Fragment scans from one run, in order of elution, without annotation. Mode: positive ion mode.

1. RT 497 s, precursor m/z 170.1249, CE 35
58.0649 (1000) | 118.0412 (738) | 90.0463 (465) | 52.0395 (395) | 165.1643 (392) | 159.9637 (389) | 50.9028 (377)

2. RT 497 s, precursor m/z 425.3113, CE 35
90.9761 (1000) | 347.9779 (863) | 333.8195 (827) | 336.3786 (760) | 359.3376 (690) | 121.1200 (686) | 247.9562 (663) | 85.0232 (628) | 91.9407 (610) | 139.0841 (601)

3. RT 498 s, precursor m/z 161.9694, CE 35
88.8714 (1000) | 141.7733 (981) | 60.0393 (921) | 77.7628 (910) | 141.3334 (896) | 55.5607 (885) | 107.8022 (843)

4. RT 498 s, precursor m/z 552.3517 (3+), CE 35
147.3601 (1000) | 177.1116 (887) | 147.3509 (856) | 535.4538 (736) | 173.4629 (721) | 199.1249 (670) | 1209.2373 (655) | 147.3421 (648) | 147.3779 (618) | 408.3670 (611) | 1519.7799 (599) | 915.3279 (573) | 426.2615 (564) | 1349.3246 (553) | 147.3687 (546) | 506.7446 (545) | 230.2543 (536) | 173.4556 (529) | 444.0098 (527) | 221.8801 (526) | 479.2005 (515) | 563.0490 (512) | 275.0723 (511) | 147.4126 (476) | 200.8285 (451) | 188.5949 (450) | 147.3333 (444) | 147.5307 (436)

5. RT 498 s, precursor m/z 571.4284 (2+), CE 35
173.4552 (1000) | 173.4650 (742) | 133.0854 (632) | 177.1112 (385) | 876.4797 (236) | 555.4805 (231) | 933.5836 (218) | 371.4079 (208) | 296.4507 (201) | 242.4276 (200) | 381.0719 (197) | 264.1418 (189) | 198.9496 (187) | 245.9012 (182) | 213.0290 (178) | 156.5529 (176) | 221.1382 (176) | 142.0564 (169) | 129.6880 (164) | 152.3060 (155) | 150.3612 (149) | 129.4277 (148) | 132.3070 (145) | 132.6990 (144) | 131.4618 (142) | 134.0892 (140) | 128.6397 (133) | 110.7391 (127)

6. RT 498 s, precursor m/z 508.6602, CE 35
89.0594 (1000) | 133.0854 (535) | 491.4301 (337) | 417.4854 (247) | 288.0279 (204)

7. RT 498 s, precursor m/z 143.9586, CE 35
84.0805 (1000) | 58.0649 (972) | 116.0982 (519) | 98.0959 (409) | 139.9553 (365) | 72.0803 (363)

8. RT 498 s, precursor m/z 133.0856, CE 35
72.0805 (1000) | 70.0649 (131) | 95.1242 (80) | 130.0502 (73)

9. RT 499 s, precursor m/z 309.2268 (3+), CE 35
173.4552 (1000) | 173.4643 (931) | 359.6107 (387) | 195.4745 (367) | 169.7346 (358) | 177.6338 (352) | 234.5050 (344) | 192.5687 (324) | 144.0534 (312) | 156.8538 (298) | 138.3333 (277) | 180.7010 (274) | 104.6332 (251) | 102.0516 (240) | 106.5792 (233) | 106.2708 (204) | 98.8584 (190) | 103.8080 (189)

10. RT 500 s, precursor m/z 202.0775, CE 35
202.0773 (1000) | 144.1020 (59) | 81.0546 (33)

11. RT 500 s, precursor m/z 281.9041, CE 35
90.9764 (1000) | 87.0438 (564) | 204.1616 (448) | 275.2174 (405) | 121.0328 (397) | 126.0305 (373) | 229.9723 (352) | 87.8695 (345) | 87.0362 (334)

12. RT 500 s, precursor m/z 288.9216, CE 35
90.9763 (1000) | 171.1376 (637) | 57.0697 (490) | 220.9340 (362) | 148.1195 (192) | 165.0294 (181)

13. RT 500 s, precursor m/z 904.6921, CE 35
454.7299 (1000) | 272.1191 (944) | 178.1149 (938) | 591.3947 (834) | 426.6838 (812) | 292.8868 (808) | 265.2176 (793) | 348.9417 (789) | 506.9754 (786) | 312.8623 (747) | 245.2930 (707) | 134.8331 (655) | 153.9771 (635) | 114.9524 (492) | 93.9229 (400)

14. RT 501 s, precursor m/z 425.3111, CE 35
145.9627 (1000) | 90.9763 (969) | 326.7380 (934) | 376.0961 (887) | 370.2927 (800) | 310.6695 (791) | 66.9406 (752)

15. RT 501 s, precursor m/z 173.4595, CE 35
173.4564 (1000) | 173.4635 (777) | 52.2389 (669) | 119.4586 (658) | 169.1440 (642) | 88.8527 (624) | 84.4507 (615) | 99.6424 (588) | 50.5218 (543) | 72.1373 (539)

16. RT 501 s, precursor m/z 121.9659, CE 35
93.0570 (1000) | 111.0676 (658) | 69.9065 (649) | 67.9110 (556)

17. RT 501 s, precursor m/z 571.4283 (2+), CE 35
133.0854 (1000) | 173.4624 (679) | 177.1118 (630) | 921.3781 (473) | 517.4926 (445) | 871.7789 (438) | 243.8974 (431) | 501.3875 (420) | 445.8995 (415) | 604.5486 (407) | 563.4138 (398) | 317.9511 (397) | 556.2720 (393) | 840.5463 (387) | 466.2465 (385) | 197.1493 (358) | 185.3315 (356) | 647.6873 (354) | 328.9571 (346) | 206.9386 (340) | 244.7722 (337) | 150.0774 (328) | 152.8705 (310) | 127.6299 (304) | 157.7894 (298) | 147.7335 (295) | 130.7495 (287) | 122.1052 (272)

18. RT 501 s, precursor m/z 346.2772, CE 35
304.2297 (1000) | 93.0364 (940) | 75.0258 (412) | 117.0728 (253) | 289.2683 (244) | 114.0570 (236) | 239.1168 (217) | 144.0492 (211) | 290.2977 (208) | 188.1284 (206)

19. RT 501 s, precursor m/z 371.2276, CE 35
89.0593 (1000) | 74.0053 (583) | 309.3133 (576) | 365.7709 (559) | 71.9128 (531) | 72.0531 (518)

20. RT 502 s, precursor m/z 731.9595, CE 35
89.0601 (1000) | 133.0862 (398) | 221.1392 (292) | 223.8057 (259) | 513.4668 (248) | 392.7328 (242) | 217.7962 (197) | 248.7509 (191)

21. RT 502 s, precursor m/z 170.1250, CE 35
58.0649 (1000) | 140.5880 (955) | 118.0408 (943) | 94.9680 (436) | 50.5865 (418) | 50.5065 (395) | 70.7332 (380) | 151.6943 (376) | 58.1356 (373) | 61.7930 (357) | 107.7086 (349)

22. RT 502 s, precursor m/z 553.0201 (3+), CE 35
173.4587 (1000) | 1476.2756 (359) | 625.8423 (349) | 162.8422 (338) | 1250.5485 (327) | 359.6116 (299) | 193.4192 (290) | 293.3319 (281) | 148.3268 (249) | 203.3455 (248)

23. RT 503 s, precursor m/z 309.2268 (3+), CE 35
173.4595 (1000) | 680.6198 (206) | 495.7076 (206) | 574.1037 (196) | 273.2644 (191) | 257.8755 (184) | 416.7089 (181) | 679.2646 (180) | 395.7419 (168) | 340.6968 (167) | 399.7539 (165) | 207.9346 (152) | 206.0479 (151) | 145.7357 (146) | 197.5690 (146) | 163.1373 (145) | 119.4246 (141) | 186.3691 (141) | 187.6251 (140) | 171.7110 (137) | 148.8363 (128) | 127.3464 (122) | 108.1707 (111) | 120.9430 (106)

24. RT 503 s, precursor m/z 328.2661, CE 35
98.9838 (1000) | 89.0595 (931) | 93.0364 (833) | 117.0728 (622) | 133.0855 (552) | 283.1746 (515) | 75.0258 (450) | 304.2290 (436) | 156.8392 (320)

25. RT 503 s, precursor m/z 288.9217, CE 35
90.9763 (1000) | 57.0697 (757) | 171.1378 (594) | 220.9345 (380) | 58.8928 (285)

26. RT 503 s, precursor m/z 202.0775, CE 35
202.0772 (1000) | 69.0991 (40) | 102.0911 (36) | 116.8448 (32)

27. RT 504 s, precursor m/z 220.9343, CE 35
90.9763 (1000) | 173.4562 (540) | 84.6687 (421) | 173.4631 (399) | 105.2868 (393) | 102.4137 (383) | 108.7504 (369) | 160.7466 (365) | 191.4918 (343) | 71.0614 (340) | 60.5134 (332) | 58.1489 (327) | 56.0560 (325)

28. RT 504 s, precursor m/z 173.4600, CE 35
169.0585 (1000) | 142.0106 (955) | 79.8875 (895) | 153.8778 (881) | 116.0124 (840) | 116.8582 (825) | 51.0389 (809)

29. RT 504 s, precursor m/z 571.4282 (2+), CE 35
173.4568 (1000) | 133.0856 (229) | 173.4659 (175) | 428.7613 (132) | 177.1116 (127) | 428.7168 (109) | 916.2634 (102) | 383.0731 (100) | 749.9665 (100) | 1007.7875 (95) | 267.4932 (88) | 647.6438 (88) | 346.9659 (86) | 307.2618 (83) | 222.6698 (79) | 152.9440 (79) | 120.9397 (72) | 107.6035 (67) | 153.4634 (66) | 140.8845 (64) | 125.7309 (63) | 115.2655 (53) | 109.5600 (52) | 113.2197 (49) | 114.8705 (49) | 113.7591 (49)

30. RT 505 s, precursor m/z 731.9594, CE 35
89.0599 (1000) | 133.0864 (784) | 177.1125 (348) | 471.7085 (308) | 331.0701 (304) | 84.9303 (281) | 319.0858 (258)

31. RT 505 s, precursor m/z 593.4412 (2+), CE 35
173.4585 (1000) | 1014.3275 (373) | 473.7207 (354) | 297.4632 (329) | 827.2705 (326) | 434.5022 (317) | 343.9255 (295) | 273.0319 (293) | 140.8959 (279) | 163.9827 (275) | 180.6941 (273) | 222.7660 (271) | 188.7981 (263) | 193.2568 (260) | 149.0433 (258) | 149.0368 (248) | 159.2627 (242) | 161.1830 (232) | 123.2343 (209) | 116.1855 (185)

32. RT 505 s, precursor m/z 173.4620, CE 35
173.4634 (1000) | 119.3631 (93) | 88.4817 (93) | 94.1874 (92) | 143.0861 (88) | 136.5265 (88) | 97.2311 (87) | 127.5906 (84) | 67.5272 (83) | 115.3544 (82)

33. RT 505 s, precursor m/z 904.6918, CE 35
603.9683 (1000) | 276.1430 (965) | 365.3463 (946) | 265.8366 (854) | 200.9665 (840) | 133.0867 (802) | 245.1713 (785) | 124.8594 (752) | 97.0366 (691) | 108.9060 (655) | 129.1163 (633) | 104.8583 (524)

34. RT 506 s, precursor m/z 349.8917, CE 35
90.9763 (1000) | 257.1764 (191) | 311.1965 (188) | 273.2841 (168) | 87.0437 (146)

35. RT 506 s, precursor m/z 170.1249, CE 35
118.0408 (1000) | 58.0649 (780) | 104.0618 (525) | 59.0727 (404)

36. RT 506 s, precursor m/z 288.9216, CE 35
90.9763 (1000) | 171.1375 (510) | 57.0696 (317) | 111.0855 (220) | 78.8956 (212) | 76.9711 (190) | 59.9647 (177) | 103.0408 (176) | 74.0428 (167) | 102.0218 (167)

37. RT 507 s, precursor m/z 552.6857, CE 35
89.0594 (1000) | 133.0856 (932) | 177.1120 (349) | 508.1599 (319) | 312.7388 (316) | 263.2836 (299) | 521.2547 (299) | 317.9867 (297) | 287.1878 (281) | 74.9231 (266)

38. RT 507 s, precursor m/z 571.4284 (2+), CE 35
173.4611 (1000) | 133.0854 (989) | 177.1115 (720) | 469.8537 (354) | 834.1467 (309) | 169.0937 (309) | 837.1409 (301) | 398.2259 (291) | 303.6744 (282) | 425.7950 (279) | 289.0167 (274) | 247.3852 (273) | 316.0292 (262) | 194.6294 (261) | 158.6911 (255) | 158.7784 (248) | 140.0229 (202) | 149.6695 (199) | 134.4057 (190) | 109.9265 (178)

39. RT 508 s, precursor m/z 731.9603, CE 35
89.0601 (1000) | 133.0860 (682) | 87.0442 (419) | 641.1597 (388) | 347.1237 (352) | 651.8785 (351) | 101.9849 (339) | 537.3885 (316) | 89.0747 (313) | 630.6611 (312)

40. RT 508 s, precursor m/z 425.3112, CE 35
154.0576 (1000) | 107.0226 (927) | 138.0658 (812) | 66.0808 (793)

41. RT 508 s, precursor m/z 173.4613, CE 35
97.1157 (1000) | 143.9769 (973) | 73.0427 (938) | 89.9436 (888) | 58.9175 (816)

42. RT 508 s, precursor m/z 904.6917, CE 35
485.2812 (1000) | 422.3779 (966) | 308.0986 (857) | 143.0644 (744) | 207.0813 (722) | 130.9035 (632) | 138.0500 (578) | 160.0608 (563) | 104.9117 (547) | 121.9887 (545) | 96.0157 (544) | 94.9352 (401)

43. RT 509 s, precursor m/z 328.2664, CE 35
93.0362 (1000) | 98.9838 (755) | 89.0596 (719) | 117.0726 (658) | 283.1749 (511) | 75.0259 (379) | 304.2292 (333) | 90.0985 (294) | 67.9393 (273) | 109.1448 (271)

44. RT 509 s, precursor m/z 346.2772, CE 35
93.0362 (1000) | 304.2304 (660) | 75.0260 (379) | 198.9165 (262) | 338.6846 (258) | 189.8296 (244) | 233.2642 (238) | 273.0151 (229) | 209.7561 (228) | 73.0807 (224) | 126.1247 (207)

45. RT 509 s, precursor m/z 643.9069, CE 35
133.0856 (1000) | 89.0594 (836) | 177.1120 (273) | 255.1494 (219) | 621.9617 (194) | 591.3878 (193) | 172.9738 (191)

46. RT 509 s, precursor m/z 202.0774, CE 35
202.0773 (1000) | 173.4566 (52) | 104.9209 (38) | 184.2495 (33) | 99.2086 (33) | 82.6939 (33) | 96.6290 (33) | 145.2022 (32) | 165.6482 (31)

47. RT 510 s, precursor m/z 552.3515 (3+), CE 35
173.4605 (1000) | 535.4573 (208) | 173.4511 (169) | 462.7574 (165) | 506.7448 (159) | 534.7380 (151) | 383.3884 (133) | 1173.7913 (129) | 444.0092 (128) | 789.5529 (126) | 442.4711 (123) | 1233.4995 (122) | 758.7169 (119) | 236.9136 (118) | 598.7130 (114) | 512.6865 (113) | 242.1242 (106) | 682.8618 (105) | 310.8406 (103) | 254.4493 (100) | 141.6274 (91) | 207.9153 (87) | 165.6666 (87) | 149.5891 (83) | 142.3536 (83) | 141.5260 (78) | 144.5153 (78)

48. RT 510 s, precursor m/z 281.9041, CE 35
173.4625 (1000) | 90.9765 (303) | 132.4219 (254) | 253.5640 (236) | 154.3459 (212) | 97.2247 (212) | 72.5217 (212) | 78.8929 (209) | 270.8145 (203) | 88.4177 (199) | 65.4319 (199) | 90.2705 (193)

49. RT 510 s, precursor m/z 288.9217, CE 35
90.9763 (1000) | 171.1375 (794) | 57.0697 (603) | 220.9338 (387) | 200.9927 (299) | 200.8063 (247) | 239.2327 (233)

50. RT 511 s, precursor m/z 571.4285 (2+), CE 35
173.4544 (1000) | 173.4657 (682) | 133.0856 (462) | 894.8720 (242) | 574.3419 (219) | 173.4748 (202) | 299.2989 (192) | 337.1415 (188) | 410.4099 (187) | 283.5020 (183) | 115.8562 (176) | 261.2269 (167) | 196.7352 (165) | 223.7347 (163) | 181.8499 (162) | 199.6257 (157) | 203.1325 (155) | 145.8677 (153) | 119.3311 (151) | 164.6194 (148) | 145.0068 (147) | 112.8750 (146) | 138.5652 (142)

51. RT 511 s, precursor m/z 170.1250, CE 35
58.0649 (1000) | 118.0411 (949) | 119.8963 (339) | 102.9406 (301) | 90.0462 (285) | 164.9090 (271) | 109.0550 (270)

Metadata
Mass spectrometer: Obitrap ID-X Tribrid
Method: HILIC, positive ESI, metabolomics
Run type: blank
Study: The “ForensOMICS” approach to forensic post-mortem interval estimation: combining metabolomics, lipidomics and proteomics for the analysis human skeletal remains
